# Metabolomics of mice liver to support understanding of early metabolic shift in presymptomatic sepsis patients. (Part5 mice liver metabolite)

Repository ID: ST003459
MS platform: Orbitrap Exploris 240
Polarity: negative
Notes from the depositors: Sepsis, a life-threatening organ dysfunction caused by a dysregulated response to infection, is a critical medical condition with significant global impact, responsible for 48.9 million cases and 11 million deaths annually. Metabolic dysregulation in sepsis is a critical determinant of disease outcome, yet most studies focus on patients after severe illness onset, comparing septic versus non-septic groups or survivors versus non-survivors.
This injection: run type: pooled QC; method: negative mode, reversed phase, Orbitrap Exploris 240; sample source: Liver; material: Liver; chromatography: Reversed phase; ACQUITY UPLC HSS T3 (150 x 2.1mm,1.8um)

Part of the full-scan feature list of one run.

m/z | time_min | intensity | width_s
223.901 | 12.20 | 1.4e5 | 16
289.895 | 12.20 | 4.3e4 | 58
201.867 | 12.21 | 8.8e4 | 6
222.841 | 12.21 | 4.8e4 | 5
462.877 | 12.23 | 6.5e4 | 6
260.917 | 12.25 | 4.7e4 | 78
172.894 | 12.25 | 4.1e4 | 12
171.947 | 12.25 | 4.0e4 | 5
223.901 | 12.28 | 1.1e5 | 14
174.926 | 12.28 | 5.7e4 | 14
199.851 | 12.28 | 4.1e4 | 5
679.705 | 12.28 | 4.0e4 | 9
672.780 | 12.29 | 4.0e4 | 19
175.962 | 12.31 | 7.0e4 | 24
123.902 | 12.32 | 2.7e5 | 211
200.859 | 12.32 | 1.3e5 | 5
418.846 | 12.32 | 4.2e4 | 5
462.878 | 12.34 | 5.9e4 | 17
550.800 | 12.35 | 5.6e4 | 9
225.799 | 12.35 | 4.6e4 | 7
350.858 | 12.35 | 4.6e4 | 12
489.826 | 12.35 | 4.4e4 | 27
349.903 | 12.37 | 4.7e4 | 53
372.901 | 12.38 | 4.3e4 | 38
297.925 | 12.38 | 4.1e4 | 70
102.934 | 12.39 | 7.3e4 | 20
464.164 | 12.43 | 4.7e4 | 9
171.947 | 12.43 | 4.6e4 | 20
582.881 | 12.43 | 3.9e4 | 43
474.781 | 12.44 | 4.1e4 | 46
224.909 | 12.45 | 4.4e4 | 22
598.855 | 12.48 | 4.6e4 | 9
464.803 | 12.48 | 3.9e4 | 38
610.810 | 12.51 | 4.8e4 | 89
518.831 | 12.51 | 4.6e4 | 23
308.864 | 12.51 | 4.0e4 | 22
458.862 | 12.55 | 4.7e4 | 26
304.914 | 12.57 | 6.0e4 | 6
550.800 | 12.57 | 4.0e4 | 14
102.934 | 12.58 | 8.6e4 | 35
222.841 | 12.59 | 4.7e4 | 6
259.872 | 12.59 | 4.3e4 | 7
86.947 | 12.59 | 4.0e4 | 5
260.902 | 12.59 | 4.0e4 | 44
212.921 | 12.60 | 6.2e4 | 6
357.922 | 12.60 | 4.2e4 | 56
407.879 | 12.60 | 4.1e4 | 24
270.971 | 12.63 | 4.0e4 | 26
624.755 | 12.64 | 4.4e4 | 76
302.874 | 12.66 | 4.6e4 | 125
462.878 | 12.72 | 6.7e4 | 12
517.780 | 12.72 | 4.1e4 | 10
557.871 | 12.73 | 5.3e4 | 49
257.920 | 12.73 | 4.0e4 | 4
200.859 | 12.77 | 2.4e5 | 3
201.866 | 12.77 | 6.5e4 | 3
235.827 | 12.77 | 5.1e4 | 4
223.901 | 12.78 | 1.3e5 | 24
212.911 | 12.78 | 1.1e5 | 4
259.872 | 12.78 | 4.5e4 | 7
162.934 | 12.78 | 4.2e4 | 44
561.865 | 12.79 | 4.1e4 | 10
591.762 | 12.80 | 5.3e4 | 4
219.951 | 12.81 | 1.4e5 | 45
793.690 | 12.81 | 4.6e4 | 42
619.766 | 12.81 | 4.6e4 | 32
212.921 | 12.82 | 5.9e4 | 15
308.864 | 12.84 | 4.7e4 | 7
188.888 | 12.86 | 4.9e4 | 190
738.768 | 12.86 | 4.8e4 | 52
147.939 | 12.86 | 4.1e4 | 26
225.799 | 12.89 | 5.3e4 | 6
235.827 | 12.89 | 5.1e4 | 4
527.808 | 12.89 | 4.8e4 | 7
262.858 | 12.89 | 4.2e4 | 14
142.929 | 12.89 | 4.2e4 | 24
136.892 | 12.89 | 4.0e4 | 5
224.909 | 12.91 | 4.1e4 | 9
98.939 | 12.92 | 1.6e5 | 5
200.859 | 12.92 | 1.3e5 | 5
102.932 | 12.92 | 8.6e4 | 4
500.784 | 12.92 | 5.3e4 | 13
223.951 | 12.92 | 4.9e4 | 245
270.971 | 12.92 | 4.4e4 | 74
228.897 | 12.92 | 4.0e4 | 7
124.891 | 12.93 | 4.0e4 | 45
397.139 | 12.93 | 4.0e4 | 5
250.884 | 12.95 | 3.9e4 | 22
324.835 | 12.96 | 4.7e4 | 107
582.881 | 12.98 | 5.0e4 | 34
598.855 | 12.98 | 4.4e4 | 34
206.855 | 12.98 | 4.4e4 | 23
199.887 | 12.98 | 4.2e4 | 15
172.893 | 12.98 | 4.0e4 | 14
464.164 | 13.01 | 2.0e5 | 6
536.166 | 13.01 | 5.4e4 | 7
766.053 | 13.01 | 4.7e4 | 6
454.135 | 13.02 | 2.2e5 | 7
474.193 | 13.02 | 1.2e5 | 6
477.141 | 13.02 | 7.2e4 | 7
305.870 | 13.02 | 4.6e4 | 13
429.266 | 13.02 | 4.3e4 | 4
256.868 | 13.02 | 4.1e4 | 35
219.951 | 13.03 | 1.2e5 | 12
487.170 | 13.03 | 5.5e4 | 5
349.903 | 13.04 | 4.4e4 | 93
462.878 | 13.07 | 6.1e4 | 26
384.874 | 13.10 | 4.2e4 | 22
200.859 | 13.11 | 9.6e4 | 3
259.872 | 13.11 | 5.4e4 | 7
204.018 | 13.13 | 4.1e4 | 10
219.951 | 13.15 | 1.2e5 | 6
624.755 | 13.16 | 4.3e4 | 9
219.845 | 13.17 | 4.3e4 | 126
223.901 | 13.18 | 1.5e5 | 20
175.962 | 13.18 | 8.4e4 | 14
500.785 | 13.18 | 8.0e4 | 10
324.881 | 13.18 | 6.7e4 | 25
350.857 | 13.18 | 6.1e4 | 8
550.799 | 13.18 | 4.9e4 | 34
218.952 | 13.18 | 4.2e4 | 12
342.825 | 13.18 | 4.1e4 | 8
611.717 | 13.21 | 4.3e4 | 39
200.859 | 13.22 | 2.7e5 | 3
241.914 | 13.22 | 1.3e5 | 5
338.874 | 13.22 | 1.2e5 | 5
223.901 | 13.22 | 1.0e5 | 4
86.947 | 13.22 | 6.4e4 | 6
199.851 | 13.22 | 5.8e4 | 3
142.929 | 13.22 | 5.7e4 | 11
561.866 | 13.22 | 4.4e4 | 14
583.810 | 13.22 | 4.1e4 | 5
219.951 | 13.23 | 1.3e5 | 11
212.911 | 13.27 | 2.0e5 | 3
200.859 | 13.27 | 1.9e5 | 3
134.895 | 13.27 | 1.6e5 | 3
241.914 | 13.27 | 1.3e5 | 3
183.856 | 13.27 | 1.3e5 | 3
312.837 | 13.27 | 1.1e5 | 8
83.931 | 13.27 | 9.9e4 | 9
201.867 | 13.27 | 8.6e4 | 2
212.921 | 13.27 | 6.7e4 | 39
158.939 | 13.27 | 6.0e4 | 35
418.846 | 13.27 | 5.5e4 | 8
309.857 | 13.27 | 5.4e4 | 44
385.164 | 13.27 | 4.7e4 | 10
251.915 | 13.27 | 4.5e4 | 42
342.854 | 13.27 | 4.3e4 | 90
284.878 | 13.27 | 4.0e4 | 12
130.940 | 13.27 | 3.9e4 | 9
289.895 | 13.28 | 4.7e4 | 51
285.853 | 13.28 | 4.6e4 | 134
507.876 | 13.28 | 4.3e4 | 32
619.767 | 13.29 | 4.7e4 | 47
321.872 | 13.32 | 4.5e4 | 11
219.951 | 13.33 | 1.5e5 | 33
146.884 | 13.33 | 4.4e4 | 76
181.907 | 13.33 | 4.4e4 | 17
553.876 | 13.33 | 4.1e4 | 15
244.884 | 13.34 | 4.6e4 | 16
305.870 | 13.34 | 4.5e4 | 88
367.877 | 13.34 | 4.4e4 | 14
710.723 | 13.34 | 4.3e4 | 5
223.901 | 13.35 | 1.2e5 | 22
754.740 | 13.35 | 4.6e4 | 39
184.890 | 13.35 | 3.9e4 | 10
178.960 | 13.36 | 4.9e4 | 3
320.834 | 13.36 | 3.9e4 | 4
561.865 | 13.37 | 6.0e4 | 13
308.864 | 13.37 | 4.6e4 | 19
191.932 | 13.41 | 6.8e4 | 21
582.881 | 13.41 | 4.4e4 | 28
357.922 | 13.41 | 4.2e4 | 50
260.917 | 13.41 | 4.1e4 | 55
218.868 | 13.41 | 4.1e4 | 12
257.920 | 13.41 | 4.0e4 | 35
147.935 | 13.41 | 3.9e4 | 36
102.934 | 13.43 | 7.9e4 | 6
175.962 | 13.43 | 6.6e4 | 5
365.884 | 13.44 | 4.5e4 | 87
133.907 | 13.47 | 2.0e5 | 301
162.934 | 13.47 | 4.4e4 | 49
216.870 | 13.47 | 4.0e4 | 86
451.808 | 13.48 | 4.7e4 | 89
233.890 | 13.49 | 4.7e4 | 70
200.859 | 13.50 | 2.0e5 | 3
515.823 | 13.50 | 1.6e5 | 5
500.784 | 13.50 | 1.4e5 | 7
597.790 | 13.50 | 1.2e5 | 7
527.808 | 13.50 | 8.6e4 | 6
102.934 | 13.50 | 7.4e4 | 7
583.811 | 13.50 | 6.7e4 | 6
136.892 | 13.50 | 5.6e4 | 3
225.799 | 13.50 | 4.6e4 | 5
86.947 | 13.50 | 4.5e4 | 5
385.163 | 13.50 | 4.2e4 | 7
271.874 | 13.51 | 4.2e4 | 50
251.915 | 13.51 | 4.2e4 | 28
327.831 | 13.57 | 5.1e4 | 83
206.855 | 13.58 | 4.9e4 | 55
598.854 | 13.60 | 4.5e4 | 15
462.878 | 13.61 | 6.6e4 | 11
166.994 | 13.61 | 4.0e4 | 30
738.767 | 13.62 | 4.2e4 | 47
290.890 | 13.65 | 4.4e4 | 36
176.949 | 13.65 | 4.1e4 | 9
102.934 | 13.67 | 8.3e4 | 11
657.717 | 13.67 | 4.2e4 | 64
507.876 | 13.67 | 3.9e4 | 5
519.778 | 13.68 | 4.6e4 | 110
159.887 | 13.69 | 4.7e4 | 44
544.819 | 13.69 | 4.0e4 | 18
518.831 | 13.72 | 5.0e4 | 30
367.877 | 13.74 | 4.4e4 | 18
393.894 | 13.74 | 4.3e4 | 35
102.934 | 13.78 | 8.7e4 | 12
201.867 | 13.78 | 5.6e4 | 5
142.929 | 13.78 | 5.2e4 | 3
463.890 | 13.78 | 4.4e4 | 18
210.867 | 13.81 | 4.5e4 | 76
188.888 | 13.81 | 4.1e4 | 41
594.839 | 13.82 | 4.2e4 | 10
223.902 | 13.84 | 1.6e5 | 14
289.895 | 13.85 | 4.2e4 | 28
349.867 | 13.86 | 6.1e4 | 14
624.755 | 13.86 | 4.1e4 | 50
262.858 | 13.87 | 4.1e4 | 55
223.901 | 13.88 | 1.3e5 | 13
231.871 | 13.88 | 4.2e4 | 13
172.830 | 13.88 | 4.0e4 | 6
418.846 | 13.91 | 3.9e4 | 18
594.838 | 13.92 | 3.9e4 | 4
462.878 | 13.93 | 6.1e4 | 9
200.859 | 13.94 | 1.3e5 | 3
136.906 | 13.94 | 4.0e4 | 107
384.874 | 13.96 | 4.4e4 | 71
191.932 | 13.97 | 4.4e4 | 30
141.936 | 13.97 | 4.2e4 | 25
318.798 | 13.98 | 3.9e4 | 5
102.933 | 14.01 | 1.1e5 | 19
793.691 | 14.01 | 4.2e4 | 24
131.944 | 14.01 | 4.0e4 | 9
619.767 | 14.01 | 3.9e4 | 6
611.717 | 14.02 | 4.5e4 | 34
257.920 | 14.03 | 4.5e4 | 7
302.874 | 14.03 | 4.4e4 | 78
124.891 | 14.07 | 4.0e4 | 48
312.837 | 14.09 | 6.2e4 | 9
89.941 | 14.09 | 4.2e4 | 55
462.877 | 14.10 | 6.2e4 | 11
393.894 | 14.10 | 4.1e4 | 11
297.925 | 14.14 | 5.5e4 | 38
304.916 | 14.14 | 4.5e4 | 6
292.883 | 14.14 | 4.5e4 | 15
610.810 | 14.14 | 4.4e4 | 23
414.851 | 14.14 | 4.0e4 | 14
500.785 | 14.15 | 3.1e5 | 3
158.939 | 14.15 | 2.9e5 | 3
183.856 | 14.15 | 2.7e5 | 3
134.895 | 14.15 | 2.5e5 | 3
515.823 | 14.15 | 2.5e5 | 3
130.936 | 14.15 | 2.4e5 | 3
114.949 | 14.15 | 2.2e5 | 5
338.874 | 14.15 | 1.9e5 | 3
83.931 | 14.15 | 1.5e5 | 4
202.929 | 14.15 | 1.4e5 | 5
142.929 | 14.15 | 1.4e5 | 5
199.851 | 14.15 | 1.3e5 | 5
147.947 | 14.15 | 1.1e5 | 3
527.808 | 14.15 | 1.1e5 | 5
127.942 | 14.15 | 1.0e5 | 4
136.892 | 14.15 | 8.6e4 | 15
350.858 | 14.15 | 8.0e4 | 14
597.790 | 14.15 | 6.4e4 | 6
86.947 | 14.15 | 6.4e4 | 11
131.935 | 14.15 | 5.1e4 | 13
270.971 | 14.15 | 4.8e4 | 15
231.871 | 14.15 | 4.3e4 | 20
561.865 | 14.15 | 4.2e4 | 17
219.951 | 14.16 | 1.3e5 | 28
474.781 | 14.16 | 4.2e4 | 15
553.876 | 14.19 | 4.2e4 | 22
166.994 | 14.21 | 4.1e4 | 7
235.827 | 14.22 | 7.9e4 | 7
197.924 | 14.22 | 4.3e4 | 13
274.960 | 14.22 | 4.0e4 | 20
146.884 | 14.25 | 4.1e4 | 28
426.829 | 14.26 | 4.1e4 | 16
271.874 | 14.27 | 4.8e4 | 30
672.780 | 14.27 | 4.4e4 | 43
176.949 | 14.27 | 4.2e4 | 36
128.871 | 14.27 | 4.0e4 | 4
288.936 | 14.28 | 5.3e4 | 171
619.767 | 14.28 | 4.4e4 | 18
251.915 | 14.29 | 4.3e4 | 27
342.825 | 14.29 | 4.2e4 | 20
597.790 | 14.29 | 4.1e4 | 5
260.917 | 14.30 | 4.3e4 | 13
187.889 | 14.33 | 4.2e4 | 109
342.854 | 14.37 | 4.5e4 | 15
487.170 | 14.39 | 6.0e4 | 18
712.459 | 14.39 | 5.4e4 | 9
452.923 | 14.39 | 4.5e4 | 68
393.894 | 14.39 | 4.0e4 | 28
444.106 | 14.40 | 7.8e4 | 15
465.166 | 14.40 | 4.4e4 | 11
445.239 | 14.41 | 5.0e4 | 16
454.135 | 14.42 | 1.5e5 | 15
456.132 | 14.42 | 9.0e4 | 15
466.161 | 14.42 | 7.0e4 | 16
383.190 | 14.43 | 2.9e5 | 3
425.170 | 14.43 | 2.8e5 | 6
464.164 | 14.43 | 2.4e5 | 13
133.907 | 14.43 | 2.1e5 | 14
402.164 | 14.43 | 1.7e5 | 8
223.902 | 14.43 | 1.6e5 | 28
102.934 | 14.43 | 8.6e4 | 27
446.103 | 14.43 | 6.3e4 | 16
131.944 | 14.43 | 6.0e4 | 22
410.198 | 14.43 | 6.0e4 | 9
397.138 | 14.43 | 5.3e4 | 15
385.163 | 14.43 | 4.5e4 | 13
195.855 | 14.43 | 3.9e4 | 18
460.213 | 14.45 | 1.8e5 | 13
470.198 | 14.45 | 8.5e4 | 13
633.167 | 14.45 | 6.7e4 | 13
171.947 | 14.45 | 5.8e4 | 13
452.181 | 14.45 | 4.7e4 | 10
372.901 | 14.45 | 4.6e4 | 26
598.855 | 14.45 | 4.4e4 | 39
450.184 | 14.46 | 1.3e5 | 13
440.156 | 14.46 | 7.0e4 | 12
473.190 | 14.46 | 6.6e4 | 11
575.125 | 14.47 | 6.7e4 | 12
390.873 | 14.47 | 5.2e4 | 26
503.156 | 14.47 | 4.7e4 | 12
115.957 | 14.47 | 4.2e4 | 7
86.947 | 14.49 | 4.9e4 | 7
754.740 | 14.49 | 4.1e4 | 12
419.240 | 14.50 | 3.9e4 | 11
255.929 | 14.51 | 1.2e5 | 22
200.859 | 14.52 | 1.4e5 | 3
225.799 | 14.52 | 4.3e4 | 6
175.962 | 14.53 | 7.8e4 | 55
451.808 | 14.53 | 4.1e4 | 8
223.902 | 14.57 | 1.2e5 | 13
199.887 | 14.58 | 4.0e4 | 5
256.921 | 14.58 | 3.9e4 | 10
582.881 | 14.59 | 4.3e4 | 15
284.878 | 14.60 | 4.4e4 | 34
204.018 | 14.61 | 4.5e4 | 18
206.855 | 14.61 | 4.1e4 | 21
257.920 | 14.62 | 4.4e4 | 10
189.940 | 14.68 | 4.5e4 | 11
754.740 | 14.68 | 4.0e4 | 14
305.870 | 14.71 | 4.1e4 | 6
193.839 | 14.71 | 4.0e4 | 17
474.781 | 14.72 | 4.1e4 | 14
100.936 | 14.76 | 4.0e4 | 7
175.961 | 14.78 | 4.3e4 | 7
172.893 | 14.78 | 4.0e4 | 32
462.878 | 14.79 | 6.4e4 | 21
183.856 | 14.82 | 1.6e5 | 3
515.823 | 14.82 | 1.5e5 | 3
235.827 | 14.82 | 1.0e5 | 3
199.851 | 14.82 | 9.0e4 | 7
312.836 | 14.82 | 8.6e4 | 7
350.858 | 14.82 | 7.5e4 | 5
500.784 | 14.82 | 7.5e4 | 11
597.790 | 14.82 | 7.4e4 | 8
136.892 | 14.82 | 6.3e4 | 12
120.908 | 14.82 | 4.4e4 | 11
227.796 | 14.82 | 4.3e4 | 9
229.862 | 14.86 | 4.3e4 | 7
654.721 | 14.90 | 4.0e4 | 18
455.787 | 14.92 | 4.1e4 | 6
437.814 | 14.92 | 4.1e4 | 25
159.947 | 14.93 | 4.2e4 | 9
